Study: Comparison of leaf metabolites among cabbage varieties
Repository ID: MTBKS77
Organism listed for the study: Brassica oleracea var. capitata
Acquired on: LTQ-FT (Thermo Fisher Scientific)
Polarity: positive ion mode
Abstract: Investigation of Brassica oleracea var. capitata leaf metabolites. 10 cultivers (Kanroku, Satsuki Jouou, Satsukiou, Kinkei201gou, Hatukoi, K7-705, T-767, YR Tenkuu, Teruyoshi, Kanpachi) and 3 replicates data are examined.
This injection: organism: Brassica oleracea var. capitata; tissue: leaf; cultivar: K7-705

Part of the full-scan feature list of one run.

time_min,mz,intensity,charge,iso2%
24.63,178.035,9.2e4,-,-
24.66,266.232,5.5e4,1,-
24.96,266.232,5.8e4,-,-
24.99,235.181,3.2e5,1,-
25.06,469.353,5.7e4,-,-
25.18,737.245,6.7e4,1,-
25.21,978.323,2.3e5,1,15
25.24,737.228,1.1e6,1,10
25.24,737.194,1.5e5,1,-
25.27,235.180,3.7e5,-,-
25.39,236.184,6.6e4,-,-
25.49,236.184,8.0e4,-,-
25.57,707.218,1.8e5,1,-
25.60,235.180,3.5e5,-,-
25.70,235.180,3.6e5,-,-
25.70,379.038,7.5e4,-,-
25.74,737.228,8.3e4,-,-
25.92,235.180,3.8e5,-,-
25.92,380.032,1.6e5,1,15
26.03,533.065,1.1e5,1,-
26.12,235.180,3.6e5,-,-
26.44,379.038,8.1e4,-,-
26.52,224.185,5.9e4,-,-
26.55,236.184,6.7e4,-,-
26.59,810.415,2.3e5,-,-
26.70,737.228,1.9e5,1,-
26.82,235.180,3.6e5,1,-
26.88,811.418,9.8e4,-,-
27.16,235.180,3.6e5,1,-
27.25,266.232,6.3e4,1,-
27.31,469.353,6.2e4,1,-
27.41,236.184,8.1e4,-,-
27.74,235.180,3.8e5,-,-
27.74,609.256,8.0e4,-,-
28.16,810.917,2.1e5,-,-
28.20,610.283,2.0e5,-,-
28.63,235.180,3.8e5,-,-
28.97,236.184,9.0e4,-,-
28.97,609.269,5.6e4,-,-
29.12,469.353,5.9e4,-,-
